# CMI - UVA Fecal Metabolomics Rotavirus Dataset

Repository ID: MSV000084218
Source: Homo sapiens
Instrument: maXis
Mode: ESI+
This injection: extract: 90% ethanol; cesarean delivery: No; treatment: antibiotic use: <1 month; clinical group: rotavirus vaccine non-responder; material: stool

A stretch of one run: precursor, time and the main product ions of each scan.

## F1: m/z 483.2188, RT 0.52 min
86.0957 7
122.0599 4
123.0440 5
132.1020 6
134.0618 3
136.0395 4
150.0551 5
151.0399 16
172.0600 4
178.0509 7
179.0358 23
182.0450 9
196.0625 10
197.0443 4
214.0718 4
217.1208 6
238.0726 11
256.0841 5
257.0666 4
274.0935 6
298.0931 9
316.1044 100
317.1060 9
318.1006 3
334.1151 48
335.1192 6
352.1277 12

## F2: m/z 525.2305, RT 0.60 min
86.0951 4
122.0599 6
132.0454 4
132.1033 5
134.0604 7
136.0407 9
138.0561 4
150.0564 9
151.0398 23
152.0678 4
168.0651 5
178.0517 16
179.0352 44
180.0376 7
182.0445 5
196.0608 18
197.0458 6
238.0732 12
246.0963 4
298.0950 10
316.1085 11
334.1153 6
340.1045 5
358.1145 100
359.1168 16
376.1244 68
377.1291 13
394.1362 10

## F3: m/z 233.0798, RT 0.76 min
84.9620 43
90.9458 6
110.0707 9
112.0752 6
114.9655 9
121.0669 5
125.9881 14
128.9377 8
130.9697 7
144.0627 6
144.9253 5
144.9643 7
147.0493 7
157.0477 5
162.9663 23
163.0273 7
165.0410 11
173.1223 5
177.0452 9
182.9817 12
186.1147 8
190.9577 5
191.0228 6
208.9710 5
216.1201 8
221.1367 7
223.1259 8
233.0808 100

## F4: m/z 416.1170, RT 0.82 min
104.0719 5
105.0334 17
150.9828 4
179.0353 8
180.0305 4
200.0554 4
202.1208 5
227.0484 8
252.0683 6
253.0371 5
265.0178 4
271.0799 5
285.0656 5
294.0960 17
295.0847 14
310.0978 4
317.1245 5
320.0798 7
328.1151 6
340.3950 4
354.1025 4
356.0937 16
357.0657 5
376.1475 5
380.0989 20
398.1083 100
399.1262 13
416.1187 62

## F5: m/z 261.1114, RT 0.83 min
81.0315 16
87.0366 26
98.9825 16
106.0373 17
112.9915 39
115.0370 23
115.0751 17
118.9464 36
126.0578 18
134.0601 18
140.0055 22
145.0556 16
151.0287 20
159.9719 18
165.9944 19
182.0242 21
187.1454 18
193.0359 16
200.1276 28
202.0723 17
207.1422 18
216.9684 16
218.0076 18
220.1318 17
228.1267 85
243.1471 18
246.1355 100
261.1122 85

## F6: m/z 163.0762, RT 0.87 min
78.0413 10
84.0517 15
84.9597 46
93.0678 8
102.0634 9
102.9715 8
105.0324 100
106.0364 16
109.0307 10
112.0274 12
115.9664 10
116.9306 6
118.9237 14
118.9465 9
120.0696 9
120.9815 9
121.0289 15
124.9995 8
127.0439 14
127.0571 11
132.0528 14
133.0496 7
136.0405 10
144.9583 10
146.0833 14
146.9983 18
147.0496 8
163.0775 71

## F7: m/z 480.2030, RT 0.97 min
103.0517 3
120.0815 100
121.0831 11
149.0611 5
166.0870 82
167.0936 5

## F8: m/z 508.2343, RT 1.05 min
103.0539 4
105.0297 3
107.0489 5
120.0593 4
120.0802 100
131.0545 4
140.0013 4
162.8694 3
163.0756 23
166.0865 93
166.1183 4
167.0938 16
168.0934 4
214.0741 3
247.0204 3
258.0143 5
344.0193 3

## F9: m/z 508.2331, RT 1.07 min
79.0546 4
94.0632 3
103.0478 3
105.0337 18
107.0476 3
120.0814 95
121.0844 14
131.0506 6
149.0603 3
163.0780 28
166.0879 100
167.0896 16
186.0858 3
192.9863 3
198.0347 4
212.9344 3
226.0566 3
239.9846 3
245.0061 3
264.9723 3
268.0787 4
272.0246 5
307.1562 3
320.0272 3
322.1281 4
344.9746 3
358.1151 5
374.0740 3

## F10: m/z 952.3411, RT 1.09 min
134.0602 4
144.0645 4
150.0584 8
151.0403 13
164.0738 4
166.0871 14
178.0508 20
179.0346 23
182.0454 4
196.0588 15
197.0419 6
214.0710 5
220.0587 4
238.0706 12
274.0939 6
280.0807 7
298.0907 9
299.1086 5
316.1092 11
334.1131 4
340.1052 5
358.1135 53
359.1211 5
376.1248 55
377.1342 13
394.1365 100
395.1383 15
624.6243 5

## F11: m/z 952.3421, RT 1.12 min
120.0808 4
122.0601 3
132.0470 4
134.0355 3
150.0574 4
151.0387 17
152.0710 5
164.0700 5
166.0691 3
178.0520 9
179.0345 43
180.0370 4
182.0447 6
196.0610 10
197.0501 6
214.0682 5
238.0709 8
298.0934 8
316.1036 13
317.1084 3
340.1074 6
358.1143 50
359.1135 8
376.1261 62
377.1310 7
394.1350 100
395.1400 20
559.2039 4

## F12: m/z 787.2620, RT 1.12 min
103.0397 6
123.0435 6
136.0410 6
139.9987 8
151.0435 12
152.0743 13
178.0542 10
179.0358 41
180.0366 7
182.0393 6
194.0832 7
196.0563 13
197.0477 9
256.0786 8
291.9370 6
298.0951 11
334.1140 12
340.1074 11
358.1150 100
359.1125 10
376.1237 68
377.1267 13
394.1382 15
395.1391 10
413.9755 7
540.0072 8
543.6187 6
622.0295 58

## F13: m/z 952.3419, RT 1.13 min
120.0817 4
123.0449 3
140.0719 3
150.0539 4
151.0422 6
161.0251 6
178.0481 8
179.0352 34
180.0399 3
182.0450 5
196.0614 9
214.0701 3
238.0728 9
256.0844 5
274.0924 4
280.0872 3
316.1017 5
334.1223 5
340.1002 4
358.1154 49
359.1193 10
376.1257 49
377.1284 4
394.1362 100
395.1404 20
396.1455 4
416.1096 3

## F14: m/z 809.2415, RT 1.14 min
144.0859 3
189.0184 4
213.0734 4
219.0264 3
222.0782 3
226.1261 4
235.0545 3
249.0494 4
294.0962 4
310.0867 9
336.1046 3
358.0868 4
369.1090 4
380.0966 4
381.0960 4
398.1085 35
415.8700 3
416.0688 6
416.1179 100
417.1246 20
517.1486 4
539.1132 4
634.1108 3

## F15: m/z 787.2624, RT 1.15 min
108.0508 7
132.0415 7
133.0317 11
134.0332 13
134.0626 10
150.0571 12
151.0410 28
168.0669 10
178.0486 17
179.0353 76
180.0387 12
182.0489 7
192.0666 12
196.0605 25
238.0739 17
256.0855 17
274.0905 12
280.0834 8
316.1056 27
340.0995 8
358.1153 79
359.1135 18
376.1249 100
377.1288 20
394.1347 49
540.0168 9
622.0286 62
623.0316 7

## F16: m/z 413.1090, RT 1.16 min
98.9761 15
100.0747 16
112.0743 16
120.0828 39
121.0850 21
126.0543 25
139.9994 28
144.0662 50
149.0649 16
150.0555 22
166.0885 16
168.0654 19
179.0397 23
200.0205 16
204.0866 49
214.0376 18
228.0176 18
234.0775 18
246.0265 17
250.1308 22
294.0952 31
295.0775 27
298.0923 21
316.1129 20
358.1051 23
376.1251 35
380.0952 46
398.1094 100

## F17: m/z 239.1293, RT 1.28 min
81.0693 20
84.0790 17
84.9593 11
91.0730 16
97.0267 9
98.9739 7
105.0316 35
107.9055 11
109.0792 13
123.0419 11
128.9858 8
131.9747 12
135.9449 10
152.0230 9
159.0621 10
163.0767 100
163.1016 13
165.9876 9
172.0005 15
172.9579 12
175.9892 16
177.0028 8
179.0687 11
192.0041 11
193.0246 16
193.0668 12
202.0837 10
215.0202 9

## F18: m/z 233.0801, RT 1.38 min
83.0206 9
84.9603 29
90.9467 6
95.0752 7
100.9447 7
100.9913 12
102.9714 6
113.9616 13
125.9861 19
131.1220 6
144.9552 20
147.9996 8
151.0414 7
155.0734 6
157.0279 10
157.9906 9
162.9593 6
173.0497 7
180.9849 7
188.0897 7
190.9676 6
191.0294 10
193.0053 14
195.0126 6
208.9772 8
213.9377 7
223.0516 8
233.0800 100

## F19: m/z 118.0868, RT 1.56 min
80.9283 13
90.9497 9
100.0790 12
105.0413 16
107.0181 22
118.0844 100

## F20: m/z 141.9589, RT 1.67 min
80.9469 10
84.0796 8
84.9598 100
86.0939 11
96.0886 7
97.0626 7
97.1022 9
97.9678 8
99.0064 9
99.0466 12
100.0771 9
101.9404 4
102.0944 9
107.9530 13
112.9580 9
113.9651 39
117.9770 6
118.9356 10
125.9925 14
127.0420 13
128.9397 8
131.9688 12
134.1727 6

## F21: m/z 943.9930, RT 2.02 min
135.0022 10
162.9657 10
186.8893 10
197.0058 10
204.0866 5
272.1352 14
320.8741 5
335.0277 7
352.1049 8
391.8155 7
401.3445 8
484.0313 6
485.9133 4
486.8941 8
490.4518 12
529.7525 4
559.0878 6
576.5155 8
581.3817 7
601.9065 7
664.1322 8
679.3382 6
763.7812 6
780.9777 4
784.0443 4
879.9048 4
926.2932 5
943.9861 100

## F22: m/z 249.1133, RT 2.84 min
79.0541 26
84.0803 22
87.0417 19
88.0372 22
89.0254 15
118.0659 29
120.0425 26
128.0652 17
131.0896 30
136.0738 22
137.0949 36
143.0885 21
146.0602 42
163.0739 19
169.1049 15
174.0578 20
187.0766 39
196.1306 26
202.1412 16
203.0689 27
213.1163 31
213.1509 19
222.1000 15
227.0698 19
230.1230 16
233.1591 16
235.1683 16
249.1141 100

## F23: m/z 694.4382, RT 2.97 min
83.0497 6
101.0609 5
138.1293 4
142.1273 3
160.1335 3
172.1333 14
184.1697 4
224.2009 3
250.1858 3
268.1919 10
286.2036 13
287.2081 5
366.2658 3
384.2732 6
402.2884 16
420.2967 12
421.3026 4
532.3466 15
533.3499 5
550.3595 82
551.3650 23
552.3675 3
564.3904 3
576.3749 2
676.4229 4
694.4374 100

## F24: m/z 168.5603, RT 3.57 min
79.0524 7
84.9583 8
85.9455 9
88.9912 10
97.9911 8
105.0334 100
105.9441 3
106.0405 12
110.9757 15
111.0208 4
114.0441 9
115.0073 22
123.0533 7
124.1119 8
125.0926 6
126.0547 7
133.0169 8
149.0091 7
157.0527 9
159.0001 8
165.0453 7
166.0656 12
167.0590 7

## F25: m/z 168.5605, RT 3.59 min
93.0683 7
96.9974 7
99.9481 9
105.0335 100
106.0360 9
114.0417 12
115.0054 21
121.1028 5
125.9885 12
129.9790 7
130.9773 8
130.9991 17
133.0182 9
141.9825 10
151.1144 13
153.0653 7
157.0479 10
160.9925 9
166.0560 41

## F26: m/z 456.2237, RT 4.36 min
80.0560 10
83.0519 15
85.0285 22
96.0872 22
102.9672 15
107.0850 18
111.0292 10
114.0617 11
121.1001 15
129.0633 10
130.0731 11
133.0909 10
135.0237 14
162.1131 10
164.0775 10
179.0823 10
187.0634 11
205.1170 10
242.1424 12
265.0385 11
270.1820 10
277.2204 11
298.1267 11
348.1226 12
365.1122 12
437.2729 15
454.3497 14
456.2236 100

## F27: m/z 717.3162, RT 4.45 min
161.1003 3
169.1018 3
212.1332 6
224.0931 4
225.1059 12
226.1082 3
239.1204 4
240.1280 4
271.1416 4
299.1404 100
300.1429 19
301.1439 3
339.1985 3
431.1834 17
432.1829 3
714.4418 3

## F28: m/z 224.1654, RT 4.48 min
80.0529 3
82.0650 3
87.0431 3
96.0871 2
105.1059 3
107.0728 3
113.9600 2
123.0795 2
125.0656 2
125.0959 3
131.0048 3
133.0443 2
134.0603 2
136.0773 16
137.0785 3
138.1262 14
149.0131 2
149.0995 3
164.1419 3
166.0846 2
167.0685 2
178.0801 3
182.9479 5
206.1565 17
207.0386 3
207.1529 6
214.2074 3
224.1668 100

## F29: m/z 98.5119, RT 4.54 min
85.0233 29
87.0032 42
88.0234 20
96.0093 100

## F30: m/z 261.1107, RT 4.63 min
81.0681 14
84.0442 8
84.9550 12
93.0704 11
116.0161 6
130.9771 8
131.0024 5
133.0296 6
136.9521 6
140.0336 10
145.0865 7
149.0106 13
153.0710 8
165.0871 8
198.9891 10
224.1170 10
230.0809 7
243.1626 4
243.2014 6
256.9635 5
259.2780 5
261.1133 100

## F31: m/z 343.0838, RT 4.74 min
77.0382 4
81.0337 4
105.0338 100
106.0368 8
149.0601 60
150.0634 5
163.0765 4
212.9856 4
239.0039 3
265.0110 7
267.0190 3
283.0272 29
284.0325 4
285.0282 5

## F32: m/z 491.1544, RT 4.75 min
105.0338 25
149.0603 21
160.9912 8
179.0025 9
197.0134 7
215.0231 8
334.0972 100
335.1000 10
475.1091 3

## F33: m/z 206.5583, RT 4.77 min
77.0373 9
81.0301 13
84.0776 10
95.0496 6
105.0339 100
106.0342 15
120.9956 3
147.0687 7
147.9876 9
149.0604 11
149.0937 11
160.9973 12
180.0085 9
184.0038 11
195.0523 24
197.0154 20

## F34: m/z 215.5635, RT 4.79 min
77.0373 25
85.9511 18
97.0565 13
103.0775 10
105.0349 79
117.0079 16
126.0400 5
127.1576 17
138.0913 16
147.9815 12
156.0894 14
160.9911 37
163.1946 6
166.0998 5
173.1530 13
179.0018 37
184.0043 14
187.0519 21
190.1007 12
191.1670 12
197.0105 100
198.0161 10
204.0596 11
210.0749 14

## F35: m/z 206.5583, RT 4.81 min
77.0358 5
81.0318 6
84.9593 5
87.0426 6
96.0506 6
105.0329 100
106.0423 8
116.9977 5
119.0857 5
147.1208 4
153.0881 5
160.9920 10
162.0134 5
162.9869 4
163.1099 6
179.0070 9
180.0052 6
181.0612 5
195.0483 10
197.0147 17

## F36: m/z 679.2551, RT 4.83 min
83.0832 6
105.0348 7
109.1012 6
118.0818 6
144.1050 4
149.0602 11
157.1075 7
160.9958 4
163.1152 8
165.0927 5
179.0025 5
205.1241 5
238.9989 5
249.0390 5
263.2354 7
314.0632 4
331.1820 5
337.1044 65
337.2024 5
338.1072 19
345.0650 5
365.1379 100
366.1418 26
411.2403 4
469.0500 6
593.3235 6
619.2261 8
677.1688 4

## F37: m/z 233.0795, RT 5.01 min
95.0870 5
99.9938 6
101.0241 22
102.0171 6
105.0324 16
133.9277 7
146.0594 7
150.9859 5
167.8633 4
171.9766 4
173.0689 6
178.9605 7
187.0589 5
197.0139 4
200.0782 10
200.8163 2
208.9795 4
209.9985 6
211.1153 5
214.0202 6
215.0232 5
233.0772 100

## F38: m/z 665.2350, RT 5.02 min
149.0633 3
337.1064 51
338.1116 8
351.1224 100
352.1249 21
353.1274 4

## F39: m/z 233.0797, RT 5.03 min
81.0667 9
95.0842 8
103.0273 8
105.0362 6
108.0941 9
119.0484 17
120.0842 6
139.0338 9
163.0014 9
165.9950 9
166.9999 9
169.0434 10
179.0090 22
214.1400 10
215.0228 12
217.1955 6
219.0179 8
233.0775 100

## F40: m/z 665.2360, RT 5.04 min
89.0595 6
133.0861 6
337.1058 92
338.1104 8
351.1218 100
352.1276 28

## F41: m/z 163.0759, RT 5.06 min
85.0484 5
91.0517 3
105.0348 13
106.0076 5
109.0641 5
114.9570 4
119.0480 33
120.0568 4
122.0171 5
122.0714 5
140.0408 4
160.8503 5
163.0741 100

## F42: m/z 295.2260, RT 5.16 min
79.0523 19
97.0603 14
109.1006 14
115.0105 16
118.9160 11
119.0839 22
131.0000 12
135.0468 12
135.1175 13
141.1061 14
149.1307 31
150.1347 11
151.1147 25
177.1304 12
185.1544 18
189.0869 11
212.0995 12
219.2192 13
229.2320 14
231.2146 11
237.2278 34
246.9911 13
255.2339 13
256.1407 11
267.0236 14
276.2025 11
277.2136 22
295.2241 100

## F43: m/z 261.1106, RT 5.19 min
81.0329 5
95.0495 8
95.0857 12
97.0666 9
100.9916 6
105.0677 12
109.1022 6
131.0839 4
145.0167 6
145.0760 5
148.9972 4
149.0152 8
156.8905 6
166.1617 6
183.1729 11
194.0212 6
207.1357 6
217.1443 5
230.0511 6
231.0876 6
238.9752 5
243.1899 6
261.1124 100

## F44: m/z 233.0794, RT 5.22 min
81.0688 6
86.0981 7
88.9515 11
91.0528 5
98.9739 6
105.0314 5
115.0711 6
117.0336 5
123.0782 6
133.0628 7
137.0562 9
145.0148 6
146.0184 8
160.0274 9
163.0719 6
170.0757 4
174.1464 6
174.9863 5
179.9843 7
180.0396 8
181.1261 5
188.9694 7
190.1060 7
192.9988 5
197.0086 4
204.0588 4
216.1204 7
233.0796 100

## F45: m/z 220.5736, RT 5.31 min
77.0429 13
92.0579 11
95.0454 9
102.9673 9
105.0340 100
107.0872 10
142.9721 7
146.9664 11
147.9581 11
149.1374 10
160.9938 30
165.0131 13
175.1472 5
179.0034 40
180.0041 21
183.1381 7
183.9816 11
194.9732 8
197.0104 50
212.9826 11
215.0249 44
218.1206 14

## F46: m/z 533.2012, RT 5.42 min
105.0331 43
160.9910 7
163.0756 32
179.0018 9
197.0124 7
215.0229 5
301.1107 17
362.1287 100
363.1328 11
399.1127 4
503.1401 12
521.1467 3

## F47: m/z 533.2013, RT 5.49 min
105.0333 47
106.0376 4
149.0600 6
160.9913 9
163.0759 42
179.0015 11
197.0128 9
215.0224 8
301.1107 23
362.1288 100
363.1327 15
381.1045 3
399.1132 6
503.1403 13
504.1418 4
521.1524 4

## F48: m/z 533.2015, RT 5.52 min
105.0335 43
106.0376 4
160.9925 9
163.0758 30
179.0034 11
197.0126 9
215.0235 7
301.1099 26
319.0504 3
362.1290 100
363.1318 8
399.1140 4
503.1378 13
504.1418 4
521.1500 7

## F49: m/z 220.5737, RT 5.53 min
77.0391 18
81.0679 4
95.0497 4
102.0534 4
105.0338 100
128.9879 3
142.9433 3
160.9564 3
163.0775 15
170.0789 4
170.9975 3
175.0079 4
178.9996 14
197.0162 5
200.0497 5
203.0305 3
209.0510 4
211.0368 4
212.9893 3
215.0234 19

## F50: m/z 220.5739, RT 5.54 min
77.0391 11
86.0915 3
95.0902 9
105.0339 100
112.9898 6
119.0842 10
123.1087 6
131.0065 8
132.9789 7
134.9741 7
136.9733 10
149.0509 9
154.0170 7
160.9944 19
163.0813 19
164.9671 8
174.9855 8
179.0014 10
189.0000 13
197.0115 15
207.0585 12
215.0202 20
215.0459 14

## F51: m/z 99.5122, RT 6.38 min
76.9329 7
78.9989 25
83.9936 12
85.0081 8
88.0028 33
88.0205 10
88.9999 11
90.9466 6
92.9451 8
93.0020 12
96.0088 14
97.0110 100
98.0050 13
